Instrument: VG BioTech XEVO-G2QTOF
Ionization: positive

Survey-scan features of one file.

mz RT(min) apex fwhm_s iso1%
181.158 7.39 1.9e2 2 -
147.932 7.39 2.4e2 6 -
130.009 7.41 2.4e2 3 -
293.209 7.41 1.7e2 2 -
149.931 7.41 1.7e2 6 -
147.928 7.41 1.6e2 3 -
182.959 7.41 1.3e2 9 -
102.012 7.41 1.2e2 2 -
190.955 7.41 1.9e2 3 -
163.038 7.41 2.9e2 3 -
153.128 7.41 2.4e2 1 -
131.530 7.41 1.7e2 2 -
185.155 7.41 1.6e2 2 -
171.137 7.41 1.2e2 3 -
782.587 7.42 2.3e2 4 -
102.034 7.42 1.8e2 1 -
465.223 7.43 1.4e2 2 -
169.973 7.43 1.2e2 1 -
94.045 7.43 1.7e2 2 -
211.170 7.43 1.3e2 1 -
213.187 7.43 1.3e2 5 -
188.956 7.43 2.1e2 4 -
223.097 7.43 2.1e2 4 -
128.950 7.43 1.7e2 9 -
148.062 7.43 1.5e2 3 -
156.991 7.44 2.1e2 9 -
112.516 7.44 2.0e2 3 -
184.989 7.45 3.3e2 3 -
94.046 7.45 1.3e2 2 -
251.201 7.46 1.3e2 4 -
91.504 7.47 1.7e2 3 -
130.965 7.47 1.6e2 3 -
149.930 7.47 1.6e2 4 -
130.047 7.48 2.8e2 2 -
110.019 7.49 3.4e2 4 -
148.059 7.49 1.7e2 3 -
102.013 7.49 1.6e2 6 -
251.141 7.49 1.6e2 3 -
143.036 7.49 1.3e2 3 -
113.018 7.52 2.5e2 4 -
782.551 7.52 1.7e2 4 -
211.168 7.52 1.9e2 3 -
537.250 7.52 1.8e2 3 -
112.519 7.53 2.4e2 1 -
780.545 7.53 1.6e2 3 -
281.247 7.53 1.4e2 3 -
181.156 7.53 1.4e2 4 -
171.147 7.53 2.2e2 4 -
188.957 7.54 1.7e2 5 -
295.225 7.54 1.3e2 2 -
186.951 7.54 1.3e2 4 -
186.982 7.54 2.3e2 6 -
130.968 7.54 1.5e2 3 -
147.078 7.54 1.3e2 6 -
94.045 7.54 1.2e2 2 -
143.040 7.55 1.6e2 2 -
316.285 7.55 2.9e2 3 -
141.983 7.55 2.5e2 1 -
223.987 7.55 2.2e2 5 -
197.153 7.55 1.6e2 2 -
153.128 7.56 2.4e2 4 -
316.292 7.56 2.8e2 2 -
126.971 7.57 1.2e2 2 -
169.977 7.57 2.8e2 2 -
190.956 7.57 2.2e2 2 -
782.557 7.57 1.9e2 3 -
171.145 7.57 1.3e2 2 -
91.505 7.57 1.2e2 1 -
141.985 7.58 1.3e2 1 -
139.988 7.58 3.3e2 8 -
111.524 7.58 1.9e2 2 -
131.534 7.58 1.3e2 3 -
163.043 7.58 2.0e2 2 -
99.512 7.58 1.4e2 1 -
91.504 7.59 1.6e2 2 -
782.573 7.59 2.3e2 4 -
251.201 7.60 2.5e2 1 -
163.035 7.60 1.5e2 2 -
130.968 7.60 1.2e2 1 -
89.508 7.60 1.2e2 3 -
130.964 7.60 1.7e2 3 -
186.955 7.60 1.6e2 3 -
141.981 7.60 1.2e2 1 -
147.931 7.61 1.8e2 11 -
269.210 7.61 1.4e2 3 -
163.039 7.61 2.0e2 1 -
149.928 7.61 1.5e2 7 -
171.149 7.61 1.2e2 2 -
190.959 7.62 1.8e2 1 -
128.951 7.62 1.5e2 2 -
253.219 7.62 1.5e2 1 -
156.990 7.62 2.0e2 4 -
782.582 7.62 3.6e2 2 -
165.981 7.62 1.5e2 2 -
195.993 7.62 1.5e2 3 -
211.172 7.62 1.2e2 1 -
295.222 7.63 1.4e2 2 -
161.133 7.63 1.4e2 1 -
158.002 7.63 4.4e2 16 -
91.503 7.63 2.4e2 2 -
251.206 7.63 1.5e2 2 -
112.516 7.64 1.6e2 2 -
190.954 7.64 2.0e2 1 -
130.049 7.65 3.3e2 2 -
186.952 7.65 1.3e2 2 -
90.506 7.66 3.6e2 10 -
112.521 7.66 1.7e2 1 -
102.034 7.66 1.6e2 1 -
148.060 7.66 1.2e2 2 -
179.147 7.66 1.2e2 4 -
186.980 7.66 2.6e2 3 -
112.517 7.66 1.8e2 3 -
242.285 7.66 1.6e2 3 -
169.979 7.66 1.3e2 1 -
139.987 7.69 4.0e2 3 -
111.521 7.69 3.3e2 6 -
110.021 7.69 2.9e2 3 -
281.250 7.71 2.0e2 4 -
325.596 7.71 2.8e2 6 -
308.117 7.71 2.5e2 3 -
90.503 7.71 2.3e2 6 -
316.099 7.71 2.3e2 5 -
326.587 7.71 1.9e2 5 -
514.213 7.71 1.9e2 4 -
305.575 7.72 2.7e2 5 -
324.086 7.72 2.3e2 3 -
523.208 7.72 2.0e2 5 38
556.250 7.72 1.8e2 4 -
608.148 7.72 1.6e2 5 -
153.127 7.72 1.6e2 5 -
557.259 7.72 1.6e2 3 -
130.965 7.72 1.5e2 6 -
345.603 7.73 3.8e2 4 31
308.110 7.73 3.6e2 5 -
316.108 7.73 1.8e2 3 -
1023.421 7.73 1.7e2 3 -
1060.350 7.73 1.6e2 4 -
199.169 7.74 2.2e2 3 -
1022.424 7.74 1.2e2 4 -
281.245 7.75 2.5e2 2 -
163.037 7.75 2.2e2 4 -
190.957 7.75 1.3e2 7 -
161.133 7.75 1.3e2 5 -
345.593 7.76 2.2e2 5 64
184.983 7.77 3.3e2 7 -
551.145 7.77 2.0e2 4 -
112.519 7.78 1.7e2 2 -
552.214 7.78 1.2e2 4 -
251.203 7.78 2.0e2 7 -
465.222 7.78 1.4e2 4 -
451.249 7.78 1.3e2 3 -
142.123 7.78 1.3e2 6 -
186.956 7.79 1.4e2 9 -
782.573 7.80 1.9e2 8 -
148.059 7.80 1.7e2 4 -
190.958 7.81 1.9e2 4 -
171.146 7.81 1.8e2 3 -
141.984 7.81 1.7e2 4 -
154.989 7.81 1.3e2 3 -
213.183 7.84 2.4e2 3 -
182.962 7.85 1.3e2 6 -
158.000 7.86 3.9e2 4 -
110.019 7.86 2.4e2 7 -
112.521 7.86 1.8e2 2 -
307.166 7.86 1.3e2 1 -
318.300 7.87 3.9e2 2 -
281.243 7.87 1.6e2 1 -
251.203 7.87 1.6e2 1 -
147.931 7.87 2.0e2 2 -
163.147 7.87 1.6e2 7 -
90.510 7.87 1.4e2 2 -
91.507 7.87 2.0e2 3 -
427.323 7.88 2.1e2 1 -
153.130 7.88 2.1e2 2 -
169.977 7.88 1.9e2 4 -
102.034 7.88 1.6e2 1 -
149.933 7.88 1.5e2 1 -
130.970 7.88 1.3e2 2 -
131.535 7.88 2.1e2 3 -
185.154 7.88 1.5e2 2 -
113.015 7.89 2.5e2 2 -
782.556 7.89 1.7e2 1 -
143.039 7.89 1.3e2 5 -
186.982 7.89 2.6e2 4 -
113.018 7.89 2.6e2 10 -
269.212 7.89 2.2e2 2 -
171.150 7.89 1.2e2 3 -
94.045 7.89 1.7e2 2 -
143.960 7.89 1.3e2 1 -
197.154 7.90 1.3e2 2 -
156.991 7.90 2.3e2 2 -
190.956 7.90 1.9e2 2 -
149.929 7.90 1.6e2 2 -
199.168 7.91 2.3e2 5 -
147.932 7.91 1.5e2 2 -
182.959 7.91 1.4e2 1 -
148.058 7.91 2.3e2 3 -
110.021 7.91 2.1e2 3 -
186.955 7.91 1.6e2 1 -
153.126 7.91 1.5e2 2 -
130.967 7.92 1.5e2 3 -
190.960 7.92 1.4e2 1 -
90.507 7.92 3.5e2 1 -
140.998 7.93 1.9e2 3 -
213.189 7.93 1.8e2 1 -
142.122 7.93 1.4e2 3 -
188.958 7.93 2.2e2 11 -
511.194 7.93 1.8e2 1 -
449.105 7.93 1.6e2 1 -
112.517 7.94 2.6e2 1 -
269.207 7.94 2.4e2 2 -
90.501 7.94 1.2e2 1 -
158.956 7.95 2.8e2 3 -
281.245 7.95 2.2e2 5 -
169.976 7.95 1.5e2 2 -
163.036 7.95 1.9e2 2 -
110.022 7.96 3.1e2 1 -
213.185 7.96 2.2e2 4 -
141.987 7.96 1.5e2 2 -
149.930 7.96 1.3e2 2 -
140.991 7.96 1.3e2 1 -
85.074 7.96 1.2e2 2 -
295.226 7.96 2.0e2 3 -
195.992 7.96 1.5e2 4 -
141.982 7.96 2.5e2 2 -
269.213 7.97 2.0e2 4 -
199.173 7.97 2.0e2 3 -
130.047 7.97 1.9e2 3 -
188.953 7.97 1.5e2 4 -
182.985 7.97 1.4e2 2 -
251.208 7.97 1.2e2 2 -
128.951 7.98 2.0e2 1 -
511.190 7.98 1.4e2 3 -
165.985 7.98 1.2e2 4 -
281.249 8.01 3.4e2 11 -
349.177 8.01 1.3e2 3 -
186.983 8.02 2.3e2 5 -
169.979 8.02 1.8e2 5 -
156.993 8.02 1.6e2 4 -
223.990 8.02 1.5e2 4 -
186.958 8.02 1.4e2 4 -
227.202 8.03 1.4e2 4 -
199.169 8.03 1.5e2 3 -
213.188 8.03 1.4e2 3 -
158.985 8.03 1.2e2 2 -
130.965 8.03 1.2e2 8 -
147.933 8.04 1.6e2 5 -
163.039 8.04 3.9e2 1 -
295.224 8.04 1.7e2 9 -
91.502 8.05 1.9e2 2 -
158.003 8.05 3.6e2 5 -
91.506 8.05 1.8e2 3 -
251.200 8.05 1.6e2 3 -
295.235 8.05 1.2e2 2 -
112.519 8.05 2.7e2 3 -
149.931 8.05 2.4e2 2 -
90.509 8.05 2.1e2 1 -
94.046 8.05 1.9e2 3 -
147.077 8.05 1.8e2 2 -
293.218 8.06 1.2e2 3 -
130.051 8.07 3.3e2 2 -
113.018 8.07 2.9e2 4 -
186.980 8.07 2.7e2 4 -
223.989 8.07 2.4e2 1 -
143.039 8.07 1.6e2 2 -
449.116 8.07 1.3e2 2 -
213.184 8.08 2.0e2 1 -
782.564 8.08 1.9e2 2 -
381.078 8.08 1.4e2 3 -
190.958 8.08 1.6e2 3 -
85.078 8.08 1.4e2 1 -
139.988 8.09 3.8e2 3 -
269.207 8.09 1.4e2 3 -
293.211 8.09 1.2e2 2 -
782.575 8.09 1.9e2 2 -
130.008 8.09 2.2e2 2 -
163.036 8.09 1.9e2 3 -
165.981 8.09 1.5e2 3 -
115.965 8.09 1.5e2 1 -
295.230 8.10 1.9e2 3 -
112.517 8.11 2.8e2 2 -
431.221 8.11 2.0e2 1 -
148.057 8.11 1.8e2 2 -
91.503 8.11 2.3e2 2 -
223.994 8.11 2.3e2 2 -
129.127 8.12 3.8e2 4 -
169.980 8.12 1.3e2 2 -
190.955 8.12 2.3e2 2 -
163.040 8.12 2.3e2 3 -
188.958 8.12 1.9e2 6 -
156.990 8.13 2.3e2 5 -
195.998 8.13 1.5e2 2 -
111.523 8.13 2.8e2 2 -
186.980 8.13 2.4e2 2 -
223.987 8.13 1.8e2 2 -
140.998 8.13 1.3e2 3 -
171.149 8.14 1.6e2 3 -
269.216 8.14 1.2e2 5 -
141.983 8.14 2.2e2 10 -
91.504 8.14 1.7e2 5 -
199.171 8.14 1.3e2 3 -
112.520 8.14 2.8e2 4 -
111.117 8.14 2.0e2 2 -
110.022 8.14 1.8e2 2 -
211.170 8.14 1.5e2 2 -
101.072 8.14 1.2e2 4 -
251.140 8.15 1.9e2 2 -
153.126 8.15 1.8e2 5 -
85.075 8.15 1.4e2 5 -
163.040 8.15 2.5e2 5 -
511.207 8.15 1.6e2 4 -
148.061 8.15 1.5e2 3 -
279.229 8.16 2.4e2 2 -
387.195 8.18 1.9e2 3 -
102.034 8.18 1.3e2 4 -
782.565 8.18 1.3e2 3 -
110.020 8.18 2.2e2 5 -
295.222 8.18 1.3e2 5 -
227.200 8.19 2.0e2 2 -
113.018 8.20 3.2e2 4 -
140.995 8.20 2.3e2 4 -
131.531 8.20 1.4e2 1 -
141.985 8.20 1.2e2 4 -
130.050 8.20 1.8e2 2 -
184.991 8.21 2.2e2 2 -
111.524 8.21 1.9e2 2 -
525.247 8.21 1.3e2 2 -
186.979 8.21 2.3e2 3 -
90.501 8.22 1.3e2 1 -
153.131 8.22 1.6e2 7 -
251.195 8.22 1.5e2 2 -
130.048 8.23 2.5e2 4 -
169.978 8.23 1.4e2 1 -
148.059 8.23 1.2e2 4 -
195.994 8.24 2.2e2 3 -
113.014 8.24 2.4e2 1 -
141.981 8.24 2.0e2 5 -
279.235 8.24 2.0e2 3 -
297.237 8.24 1.4e2 2 -
128.949 8.24 1.5e2 11 -
186.954 8.24 1.5e2 1 -
182.961 8.25 1.4e2 1 -
195.991 8.25 1.3e2 2 -
110.024 8.25 1.5e2 3 -
188.959 8.26 1.9e2 4 -
94.044 8.26 1.2e2 4 -
279.096 8.26 1.6e2 3 -
102.033 8.26 1.5e2 3 -
130.005 8.27 2.1e2 1 -
163.035 8.28 2.6e2 1 -
141.985 8.28 2.2e2 3 -
281.243 8.28 1.7e2 3 -
295.226 8.28 1.9e2 3 -
157.999 8.28 1.9e2 5 -
171.149 8.28 1.8e2 2 -
158.986 8.28 1.4e2 2 -
284.911 8.29 1.4e2 4 -
279.234 8.30 2.2e2 3 -
782.574 8.30 1.4e2 1 -
111.523 8.30 3.4e2 4 -
190.958 8.30 2.0e2 2 -
281.248 8.30 3.2e2 3 -
279.228 8.31 2.9e2 2 -
355.107 8.31 1.6e2 2 -
113.016 8.31 3.0e2 7 -
227.200 8.31 2.5e2 3 -
147.928 8.31 2.0e2 2 -
188.955 8.32 1.8e2 2 -
148.057 8.32 1.4e2 4 -
195.993 8.33 1.6e2 3 -
251.137 8.33 1.5e2 5 -
111.116 8.33 3.4e2 5 -
171.148 8.33 1.5e2 3 -
110.020 8.36 3.5e2 2 -
170.469 8.36 3.4e2 3 -
169.976 8.36 3.2e2 3 -
199.171 8.36 3.0e2 6 -
186.981 8.36 2.9e2 7 -
335.252 8.36 2.3e2 3 -
130.008 8.36 2.2e2 4 -
141.981 8.36 2.1e2 3 -
190.957 8.36 1.7e2 3 -
186.990 8.36 1.6e2 3 -
137.985 8.36 1.5e2 3 -
199.991 8.36 1.5e2 3 -
148.065 8.36 1.4e2 3 -
171.991 8.36 2.9e2 2 -
128.951 8.36 2.5e2 3 -
156.986 8.36 1.9e2 4 -
281.245 8.37 2.7e2 4 -
91.506 8.37 2.3e2 3 -
147.931 8.37 2.2e2 1 -
112.521 8.37 2.2e2 3 -
113.018 8.38 3.0e2 4 -
158.004 8.38 2.9e2 7 -
149.931 8.38 2.5e2 4 -
443.323 8.38 1.7e2 1 -
251.200 8.38 1.2e2 2 -
148.059 8.38 2.3e2 1 -
110.022 8.39 2.3e2 5 -
